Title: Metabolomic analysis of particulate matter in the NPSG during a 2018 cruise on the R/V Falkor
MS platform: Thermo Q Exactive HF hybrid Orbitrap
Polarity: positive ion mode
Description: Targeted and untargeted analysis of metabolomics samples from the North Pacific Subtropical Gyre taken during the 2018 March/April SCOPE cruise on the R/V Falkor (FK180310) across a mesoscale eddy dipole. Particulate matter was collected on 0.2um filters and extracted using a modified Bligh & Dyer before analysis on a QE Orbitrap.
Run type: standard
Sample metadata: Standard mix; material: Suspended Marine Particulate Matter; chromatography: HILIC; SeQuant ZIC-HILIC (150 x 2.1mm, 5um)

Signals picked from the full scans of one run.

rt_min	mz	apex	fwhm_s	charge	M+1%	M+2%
0.04	74.097	3.7e5	4	-	-	-
0.04	69.071	3.6e5	4	-	-	-
0.06	73.065	8.6e6	4	-	-	-
0.06	75.045	8.2e5	6	-	-	-
0.06	89.060	6.3e5	5	1	6	-
0.07	81.071	5.5e5	7	-	-	-
0.09	74.097	2.7e7	6	1	4	-
0.09	75.056	1.3e7	5	-	-	-
0.09	149.023	7.3e6	6	1	7	-
0.09	195.088	6.4e6	3	-	-	-
0.09	74.061	3.7e6	4	-	-	-
0.09	124.041	2.5e6	4	-	-	-
0.09	95.086	2.0e6	4	-	-	-
0.09	83.015	2.0e6	7	-	-	-
0.09	177.055	1.9e6	4	-	-	-
0.09	114.092	1.8e6	8	-	-	-
0.09	149.060	1.8e6	3	-	-	-
0.09	223.097	1.6e6	4	-	-	-
0.09	109.102	1.6e6	4	-	-	-
0.09	253.216	1.4e6	5	-	-	-
0.09	199.169	1.4e6	3	-	-	-
0.09	88.076	1.3e6	106	-	-	-
0.09	155.107	1.0e6	4	-	-	-
0.09	111.117	1.0e6	4	-	-	-
0.09	163.076	9.6e5	4	-	-	-
0.09	219.048	9.5e5	4	-	-	-
0.09	86.061	9.0e5	4	-	-	-
0.09	100.040	8.8e5	6	-	-	-
0.09	101.025	8.4e5	4	-	-	-
0.09	127.074	8.1e5	4	-	-	-
0.09	100.113	7.8e5	4	-	-	-
0.09	255.232	7.5e5	3	-	-	-
0.09	102.092	7.1e5	31	-	-	-
0.09	211.097	6.9e5	7	-	-	-
0.09	116.071	6.8e5	7	-	-	-
0.09	167.107	6.4e5	4	-	-	-
0.09	211.169	6.4e5	6	-	-	-
0.09	141.091	6.4e5	4	-	-	-
0.09	163.133	6.3e5	4	-	-	-
0.09	313.144	5.8e5	6	-	-	-
0.09	130.086	5.6e5	61	-	-	-
0.09	193.159	5.5e5	6	-	-	-
0.09	125.096	5.2e5	4	-	-	-
0.09	143.107	5.2e5	3	-	-	-
0.09	283.263	5.0e5	3	-	-	-
0.09	197.154	5.0e5	6	-	-	-
0.09	123.117	4.8e5	4	-	-	-
0.09	279.159	4.8e5	7	-	-	-
0.09	169.123	4.8e5	4	-	-	-
0.09	138.055	4.7e5	5	-	-	-
0.09	235.206	4.7e5	5	-	-	-
0.09	185.117	4.6e5	6	-	-	-
0.09	93.070	4.5e5	10	-	-	-
0.09	105.034	4.5e5	6	-	-	-
0.09	157.122	4.5e5	4	-	-	-
0.09	419.316	4.3e5	7	-	-	-
0.09	158.154	4.1e5	4	-	-	-
0.09	175.148	4.1e5	6	-	-	-
0.09	157.086	4.1e5	440	-	-	-
0.09	128.071	4.0e5	6	-	-	-
0.09	183.138	4.0e5	6	-	-	-
0.09	171.138	3.9e5	4	-	-	-
0.09	133.101	3.6e5	7	-	-	-
0.09	214.253	3.4e5	6	-	-	-
0.09	239.128	3.4e5	13	-	-	-
0.09	95.061	3.3e5	5	-	-	-
0.09	179.143	3.2e5	6	-	-	-
0.09	96.045	3.2e5	6	-	-	-
0.09	225.222	3.2e5	4	-	-	-
0.09	239.164	3.1e5	7	-	-	-
0.09	142.123	3.0e5	8	-	-	-
0.09	241.216	3.0e5	5	-	-	-
0.09	161.133	2.9e5	6	-	-	-
0.09	163.148	2.9e5	4	-	-	-
0.09	213.149	2.9e5	131	-	-	-
0.09	128.107	2.9e5	5	-	-	-
0.09	225.149	2.8e5	9	-	-	-
0.09	199.133	2.8e5	6	-	-	-
0.09	209.154	2.7e5	7	-	-	-
0.09	98.061	2.6e5	8	-	-	-
0.09	181.159	2.6e5	5	-	-	-
0.09	84.045	2.6e5	3	-	-	-
0.09	136.076	2.5e5	6	-	-	-
0.11	99.056	1.1e6	3	-	-	-
0.11	231.116	8.0e5	4	-	-	-
0.11	109.076	4.0e5	6	-	-	-
0.12	125.108	1.2e6	4	-	-	-
0.12	284.207	8.7e5	4	-	-	-
0.12	328.233	7.1e5	4	-	-	-
0.12	72.081	7.1e5	10	-	-	-
0.12	388.394	5.6e5	5	-	-	-
0.14	316.285	3.5e6	5	1	17	-
0.14	273.254	3.2e6	4	-	-	-
0.14	289.249	3.1e6	4	-	-	-
0.14	330.264	3.0e6	5	1	17	-
0.14	332.280	2.8e6	5	1	19	-
0.14	358.295	2.6e6	5	1	20	-
0.14	344.316	2.3e6	5	1	21	-
0.14	269.211	2.1e6	6	-	-	-
0.14	360.311	1.9e6	5	-	-	-
0.14	288.253	1.5e6	5	-	-	-
0.14	192.138	1.2e6	7	-	-	-
0.14	128.954	1.2e6	4	-	-	-
0.14	101.108	1.1e6	5	-	-	-
0.14	374.290	1.0e6	5	-	-	-
0.14	346.259	1.0e6	5	-	-	-
0.14	604.385	1.0e6	5	1	34	-
0.14	259.238	9.5e5	4	-	-	-
0.14	358.201	8.4e5	5	-	-	-
0.14	240.181	7.9e5	4	-	-	-
0.14	414.285	7.1e5	4	-	-	-
0.14	144.928	7.1e5	4	-	-	-
0.14	275.233	7.0e5	3	-	-	-
0.14	313.238	6.9e5	5	-	-	-
0.14	344.243	6.9e5	5	-	-	-
0.14	372.275	6.5e5	5	-	-	-
0.14	242.212	6.2e5	4	-	-	-
0.14	314.269	5.9e5	4	-	-	-
0.14	342.301	5.6e5	5	-	-	-
0.14	334.234	5.6e5	4	-	-	-
0.14	227.184	5.1e5	5	-	-	-
0.14	306.191	5.0e5	18	-	-	-
0.14	316.249	4.5e5	6	-	-	-
0.14	276.181	4.4e5	7	-	-	-
0.14	383.399	4.4e5	6	-	-	-
0.14	274.201	4.2e5	5	-	-	-
0.14	196.155	4.2e5	4	-	-	-
0.14	290.196	4.2e5	9	-	-	-
0.14	332.243	4.1e5	5	-	-	-
0.14	62.982	4.1e5	4	-	-	-
0.14	362.254	4.0e5	4	-	-	-
0.14	464.374	4.0e5	5	-	-	-
0.14	348.238	3.9e5	5	-	-	-
0.14	251.201	3.9e5	8	-	-	-
0.14	533.324	3.8e5	4	-	-	-
0.14	318.228	3.7e5	5	-	-	-
0.14	324.077	3.7e5	4	-	-	-
0.14	78.956	3.7e5	3	-	-	-
0.14	288.217	3.7e5	5	-	-	-
0.14	262.165	3.4e5	126	-	-	-
0.14	346.223	3.4e5	7	-	-	-
0.14	348.275	3.4e5	4	-	-	-
0.14	334.223	3.3e5	10	-	-	-
0.14	304.212	3.3e5	6	-	-	-
0.14	258.170	3.2e5	5	-	-	-
0.14	360.275	3.2e5	4	-	-	-
0.14	360.238	3.0e5	5	-	-	-
0.14	390.286	3.0e5	4	-	-	-
0.14	180.175	3.0e5	4	-	-	-
0.14	304.175	2.8e5	53	-	-	-
0.14	436.342	2.6e5	4	-	-	-
0.15	320.207	3.8e5	21	-	-	-
0.15	352.233	3.4e5	9	-	-	-
0.17	296.046	8.4e6	10	1	4	-
0.17	269.035	9.5e5	12	-	-	-
0.17	341.104	8.7e5	6	-	-	-
0.17	324.202	3.8e5	13	-	-	-
0.17	364.233	3.4e5	18	-	-	-
0.17	294.191	2.8e5	12	-	-	-
0.17	350.217	2.7e5	25	-	-	-
0.18	118.065	1.1e6	544	-	-	-
0.18	336.202	3.8e5	406	1	17	-
0.18	362.217	3.1e5	53	-	-	-
0.18	318.191	2.9e5	416	-	-	-
0.18	380.228	2.7e5	125	-	-	-
0.36	116.107	5.0e5	110	-	-	-
0.37	122.097	3.8e6	540	-	-	-
0.39	99.045	4.5e5	473	-	-	-
0.40	282.279	9.2e5	121	-	-	-
0.52	61.040	8.3e5	103	-	-	-
0.56	272.970	3.3e5	120	-	-	-
0.60	112.076	2.6e5	509	-	-	-
0.92	265.004	1.2e6	538	-	-	-
1.10	115.076	5.6e5	484	-	-	-
1.29	123.081	2.6e6	486	1	9	2
1.29	223.977	3.9e5	531	-	-	-
1.30	250.988	1.7e7	533	-	-	-
1.30	276.196	3.7e5	495	-	-	-
1.32	139.075	5.3e5	105	-	-	-
1.32	137.096	5.1e5	489	1	12	-
1.38	248.149	2.8e5	462	-	-	-
1.55	338.342	3.0e6	115	1	24	3
1.56	325.237	7.2e5	16	1	23	18
1.61	378.309	5.2e5	8	1	29	-
1.61	316.321	3.1e5	15	-	-	-
1.61	181.122	3.1e5	499	-	-	-
1.61	377.303	2.6e5	16	-	-	-
1.65	307.227	3.5e5	16	-	-	-
1.68	288.290	6.0e5	15	1	21	-
1.68	228.196	5.1e5	24	1	14	-
1.68	339.253	3.1e5	10	-	-	-
1.70	251.991	3.6e5	530	-	-	-
1.70	255.159	3.4e5	9	-	-	-
1.71	241.107	2.7e5	8	-	-	-
1.73	223.097	4.3e5	22	1	12	-
1.73	389.123	3.2e5	7	1	21	-
1.74	211.133	3.8e5	476	-	-	-
1.74	195.138	3.2e5	475	-	-	-
1.76	342.266	2.9e5	19	-	-	-
1.85	388.254	3.3e5	6	-	-	-
